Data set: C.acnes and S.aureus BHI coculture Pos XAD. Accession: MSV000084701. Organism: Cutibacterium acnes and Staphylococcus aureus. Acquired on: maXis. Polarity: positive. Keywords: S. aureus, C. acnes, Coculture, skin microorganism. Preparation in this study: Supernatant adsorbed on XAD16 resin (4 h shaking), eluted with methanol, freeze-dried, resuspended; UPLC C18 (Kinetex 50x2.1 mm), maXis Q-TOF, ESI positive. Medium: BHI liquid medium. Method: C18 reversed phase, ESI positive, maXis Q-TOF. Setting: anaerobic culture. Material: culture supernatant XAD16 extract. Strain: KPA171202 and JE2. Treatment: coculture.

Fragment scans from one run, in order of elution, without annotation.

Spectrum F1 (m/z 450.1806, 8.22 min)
mass_to_charge = np.array([130.0647, 131.0694, 245.1056, 246.1099, 257.1069, 258.1038, 275.1157, 303.1106, 321.1242, 322.1219])
ab = np.array([78, 7, 40, 26, 27, 5, 29, 14, 100, 22])

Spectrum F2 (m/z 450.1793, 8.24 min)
mass_to_charge = np.array([130.0639, 131.0668, 232.0987, 245.1059, 246.1123, 257.1049, 275.1186, 303.1115, 321.1224, 322.1266])
ab = np.array([59, 9, 8, 59, 16, 22, 23, 6, 100, 15])

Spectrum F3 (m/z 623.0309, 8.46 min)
mass_to_charge = np.array([331.9560, 393.9698, 413.9757, 455.9831, 475.9913, 477.9871, 540.0051, 541.0096, 558.0149, 623.0339])
ab = np.array([13, 25, 15, 16, 28, 37, 100, 14, 28, 100])

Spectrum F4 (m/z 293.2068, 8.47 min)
mass_to_charge = np.array([120.0794, 130.0659, 131.0479, 149.0543, 166.0854, 201.0997, 221.1569, 247.1088, 249.1587, 250.1594])
ab = np.array([100, 13, 8, 7, 15, 16, 8, 8, 15, 12])

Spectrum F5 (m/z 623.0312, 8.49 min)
mass_to_charge = np.array([331.9527, 393.9699, 413.9763, 455.9852, 475.9924, 477.9901, 540.0061, 541.0087, 558.0181, 623.0305])
ab = np.array([15, 16, 21, 22, 18, 36, 100, 14, 38, 86])

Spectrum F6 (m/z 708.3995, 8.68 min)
mass_to_charge = np.array([147.0778, 169.1312, 227.0986, 241.1474, 244.1284, 245.1356, 324.1210, 366.1994, 378.2680, 432.0791])
ab = np.array([10, 10, 17, 13, 100, 11, 8, 11, 7, 7])

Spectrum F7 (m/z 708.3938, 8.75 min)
mass_to_charge = np.array([147.0734, 229.1523, 230.1146, 244.1281, 245.1036, 245.1373, 257.0664, 338.2000, 366.1976, 549.1398])
ab = np.array([6, 10, 8, 100, 6, 7, 6, 8, 18, 6])

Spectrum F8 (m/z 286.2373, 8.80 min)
mass_to_charge = np.array([137.0124, 155.0174, 155.0866, 171.0135, 172.0116, 173.0175, 182.1078, 223.1529, 251.1514])
ab = np.array([8, 37, 8, 100, 11, 8, 5, 19, 5])

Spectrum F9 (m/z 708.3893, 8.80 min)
mass_to_charge = np.array([147.0754, 169.1317, 227.0981, 239.1452, 244.1287, 245.1311, 267.0056, 270.1363, 270.1564, 366.2015])
ab = np.array([14, 6, 8, 5, 100, 14, 6, 5, 5, 8])

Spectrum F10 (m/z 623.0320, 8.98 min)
mass_to_charge = np.array([331.9495, 393.9674, 415.9754, 455.9891, 475.9925, 477.9892, 540.0054, 541.0112, 558.0156, 623.0322])
ab = np.array([16, 30, 16, 21, 31, 40, 99, 13, 34, 100])

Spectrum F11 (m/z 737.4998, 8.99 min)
mass_to_charge = np.array([133.0777, 229.1483, 245.1167, 371.1647, 409.0907, 437.1959, 624.2166, 693.3181, 735.4745, 737.5015])
ab = np.array([2, 3, 2, 2, 2, 6, 2, 2, 3, 100])

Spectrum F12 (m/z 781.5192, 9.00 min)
mass_to_charge = np.array([244.1250, 245.1084, 307.1717, 316.1837, 324.1757, 337.1212, 522.2659, 779.3333, 779.3815, 781.5306])
ab = np.array([5, 6, 5, 5, 5, 5, 7, 6, 5, 100])

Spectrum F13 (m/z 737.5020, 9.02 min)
mass_to_charge = np.array([133.0862, 183.1436, 211.1438, 229.1532, 244.1261, 324.1051, 388.1560, 437.1913, 439.2039, 737.5021])
ab = np.array([2, 3, 3, 5, 2, 2, 3, 5, 3, 100])

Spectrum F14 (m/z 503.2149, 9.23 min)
mass_to_charge = np.array([130.0615, 183.0889, 184.0756, 185.0785, 188.0693, 229.0961, 230.1045, 257.0889, 485.3119, 501.3340])
ab = np.array([7, 20, 51, 12, 11, 100, 17, 5, 7, 4])

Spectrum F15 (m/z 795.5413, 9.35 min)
mass_to_charge = np.array([133.0883, 147.0741, 224.1382, 244.1296, 265.1689, 320.1599, 437.1935, 472.2580, 793.3701, 795.5433])
ab = np.array([4, 3, 2, 3, 3, 2, 3, 2, 2, 100])

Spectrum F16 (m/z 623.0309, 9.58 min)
mass_to_charge = np.array([393.9725, 413.9723, 455.9879, 475.9895, 477.9858, 540.0054, 558.0175, 619.4367, 620.4418, 623.0316])
ab = np.array([19, 16, 18, 20, 35, 98, 29, 17, 28, 100])

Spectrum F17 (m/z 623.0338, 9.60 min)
mass_to_charge = np.array([393.9695, 413.9795, 415.9698, 455.9909, 475.9900, 477.9909, 540.0046, 541.0075, 558.0181, 623.0319])
ab = np.array([23, 12, 15, 13, 19, 32, 100, 11, 24, 84])

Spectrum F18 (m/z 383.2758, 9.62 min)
mass_to_charge = np.array([126.0907, 178.0800, 206.1108, 234.1115, 236.1250, 291.1722, 336.2255, 337.2320, 381.2841, 383.2738])
ab = np.array([12, 10, 18, 30, 11, 18, 39, 14, 77, 100])

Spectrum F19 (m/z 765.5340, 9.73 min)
mass_to_charge = np.array([137.0493, 176.0592, 178.1165, 218.0164, 229.1525, 251.0395, 428.2033, 437.1868, 763.4744, 765.5341])
ab = np.array([2, 2, 4, 3, 2, 3, 3, 4, 3, 100])

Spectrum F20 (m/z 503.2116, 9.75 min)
mass_to_charge = np.array([130.0624, 183.0914, 184.0740, 185.0823, 188.0660, 209.0551, 229.0965, 230.0980, 485.3051, 501.3794])
ab = np.array([12, 14, 45, 5, 6, 6, 100, 14, 5, 5])

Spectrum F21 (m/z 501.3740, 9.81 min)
mass_to_charge = np.array([130.0629, 183.0920, 184.0741, 188.0693, 189.0721, 229.0963, 230.0962, 237.0469, 305.1535, 501.3762])
ab = np.array([1, 2, 9, 1, 1, 10, 1, 1, 2, 100])

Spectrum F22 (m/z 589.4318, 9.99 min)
mass_to_charge = np.array([111.0668, 159.0940, 205.1267, 214.0010, 249.0571, 366.0802, 543.2791, 587.2882, 587.5471, 589.4244])
ab = np.array([2, 3, 2, 3, 2, 3, 3, 3, 86, 100])

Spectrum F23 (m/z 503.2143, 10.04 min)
mass_to_charge = np.array([130.0633, 183.0915, 184.0736, 188.0689, 211.0863, 229.0643, 229.0958, 230.1003, 293.1238, 501.3722])
ab = np.array([9, 17, 34, 9, 5, 4, 100, 13, 5, 65])

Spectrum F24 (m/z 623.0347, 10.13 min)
mass_to_charge = np.array([331.9540, 393.9694, 413.9772, 415.9711, 455.9829, 475.9895, 477.9897, 540.0071, 558.0202, 623.0320])
ab = np.array([12, 20, 11, 13, 16, 17, 35, 100, 26, 80])

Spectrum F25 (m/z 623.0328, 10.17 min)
mass_to_charge = np.array([393.9683, 413.9805, 415.9712, 455.9875, 475.9917, 477.9915, 540.0068, 541.0089, 558.0157, 623.0311])
ab = np.array([19, 12, 13, 13, 21, 32, 100, 14, 23, 84])

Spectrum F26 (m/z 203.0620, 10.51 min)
mass_to_charge = np.array([146.0846, 159.0885, 162.0998, 163.0262, 163.0932, 164.0359, 188.0376, 189.0438, 195.1121, 203.0646])
ab = np.array([6, 12, 7, 5, 8, 7, 7, 6, 6, 100])

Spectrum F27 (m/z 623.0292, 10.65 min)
mass_to_charge = np.array([331.9512, 393.9709, 415.9741, 455.9869, 475.9914, 477.9865, 540.0032, 541.0059, 558.0196, 623.0339])
ab = np.array([19, 29, 10, 21, 18, 41, 87, 14, 37, 100])

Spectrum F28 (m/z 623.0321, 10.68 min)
mass_to_charge = np.array([373.9572, 393.9709, 413.9811, 455.9841, 475.9955, 477.9875, 540.0051, 541.0105, 558.0181, 623.0314])
ab = np.array([15, 18, 20, 22, 17, 35, 78, 16, 21, 100])

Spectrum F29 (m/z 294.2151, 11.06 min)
mass_to_charge = np.array([122.0562, 125.0675, 158.0599, 216.0000, 221.1621, 247.1454, 249.1575, 250.1596, 265.0920, 294.2162])
ab = np.array([8, 13, 8, 13, 26, 27, 100, 15, 9, 47])

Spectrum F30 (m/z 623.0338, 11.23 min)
mass_to_charge = np.array([331.9492, 353.9585, 393.9659, 455.9883, 475.9997, 477.9849, 540.0019, 541.0078, 558.0081, 623.0312])
ab = np.array([20, 16, 14, 28, 13, 18, 67, 21, 33, 100])

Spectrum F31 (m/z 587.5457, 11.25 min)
mass_to_charge = np.array([124.0697, 131.0680, 141.0666, 176.0630, 247.1421, 271.0165, 287.0797, 302.1749, 345.1075, 587.5478])
ab = np.array([6, 6, 5, 10, 6, 5, 5, 7, 5, 100])

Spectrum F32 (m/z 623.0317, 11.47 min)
mass_to_charge = np.array([175.0376, 331.9556, 413.9663, 416.9755, 475.9952, 477.9979, 540.0054, 541.0118, 558.0170, 623.0264])
ab = np.array([27, 18, 24, 26, 28, 41, 100, 29, 34, 95])

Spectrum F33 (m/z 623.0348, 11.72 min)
mass_to_charge = np.array([175.0280, 251.0298, 415.9790, 455.9870, 475.9935, 477.9834, 539.9970, 558.0114, 621.4203, 623.0272])
ab = np.array([29, 21, 21, 20, 35, 33, 82, 18, 20, 100])

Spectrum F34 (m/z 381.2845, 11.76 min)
mass_to_charge = np.array([175.0353, 225.1617, 234.1113, 237.1208, 279.1694, 291.1699, 292.1735, 336.2237, 337.2341, 381.2874])
ab = np.array([14, 20, 48, 17, 17, 81, 20, 84, 18, 100])

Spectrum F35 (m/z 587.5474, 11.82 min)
mass_to_charge = np.array([148.0626, 175.0308, 176.0606, 233.0225, 270.0452, 285.0966, 317.0888, 437.1909, 551.3483, 587.5469])
ab = np.array([6, 37, 8, 6, 10, 6, 6, 9, 7, 100])

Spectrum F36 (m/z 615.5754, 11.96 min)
mass_to_charge = np.array([146.0234, 175.0322, 176.0418, 255.0546, 295.0931, 315.0723, 367.0115, 444.1843, 483.3383, 615.5806])
ab = np.array([6, 37, 7, 5, 6, 5, 6, 6, 6, 100])

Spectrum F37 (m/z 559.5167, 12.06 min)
mass_to_charge = np.array([164.9957, 175.0339, 176.0660, 184.9750, 214.0179, 216.0578, 261.1009, 360.2079, 559.5128])
ab = np.array([5, 27, 5, 11, 5, 5, 5, 5, 100])

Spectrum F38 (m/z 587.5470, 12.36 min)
mass_to_charge = np.array([162.0439, 177.0455, 245.1434, 288.9758, 304.1517, 314.0666, 358.1781, 385.1723, 520.2746, 587.5449])
ab = np.array([4, 5, 4, 4, 4, 6, 4, 6, 5, 100])

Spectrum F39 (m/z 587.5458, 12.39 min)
mass_to_charge = np.array([175.0310, 181.0877, 191.0304, 314.9820, 369.1558, 374.0689, 437.1968, 541.2715, 584.2827, 587.5466])
ab = np.array([10, 5, 7, 5, 5, 5, 16, 7, 8, 100])

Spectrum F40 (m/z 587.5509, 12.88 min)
mass_to_charge = np.array([175.0322, 176.0633, 205.0449, 291.0451, 411.1796, 437.1633, 438.2079, 519.2533, 527.4244, 587.5505])
ab = np.array([11, 3, 3, 3, 3, 3, 3, 3, 3, 100])

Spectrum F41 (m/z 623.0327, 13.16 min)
mass_to_charge = np.array([331.9513, 393.9727, 413.9780, 415.9683, 455.9871, 475.9917, 477.9902, 540.0059, 558.0177, 623.0329])
ab = np.array([11, 20, 11, 15, 19, 24, 43, 96, 31, 100])

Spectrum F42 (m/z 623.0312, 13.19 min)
mass_to_charge = np.array([393.9706, 413.9778, 415.9687, 455.9847, 475.9904, 477.9903, 540.0063, 541.0071, 558.0144, 623.0298])
ab = np.array([23, 14, 13, 18, 18, 35, 87, 13, 31, 100])

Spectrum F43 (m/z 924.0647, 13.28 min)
mass_to_charge = np.array([186.1208, 204.0870, 229.1580, 245.1146, 256.0850, 274.0908, 275.0928, 292.1022, 622.0319, 922.0153])
ab = np.array([16, 46, 21, 15, 15, 100, 19, 59, 18, 56])

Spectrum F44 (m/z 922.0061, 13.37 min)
mass_to_charge = np.array([126.0519, 204.0851, 229.1545, 274.0902, 275.0929, 292.0982, 366.1353, 440.2458, 622.0289, 922.0172])
ab = np.array([19, 43, 27, 100, 18, 50, 13, 19, 15, 55])

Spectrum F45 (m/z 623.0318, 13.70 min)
mass_to_charge = np.array([331.9529, 393.9698, 413.9785, 415.9705, 455.9852, 475.9946, 477.9886, 540.0067, 558.0176, 623.0317])
ab = np.array([14, 26, 19, 12, 19, 23, 47, 97, 38, 100])

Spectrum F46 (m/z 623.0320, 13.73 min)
mass_to_charge = np.array([331.9526, 393.9729, 413.9769, 415.9718, 455.9879, 475.9943, 477.9881, 540.0063, 558.0164, 623.0322])
ab = np.array([12, 23, 15, 15, 18, 21, 41, 100, 34, 94])
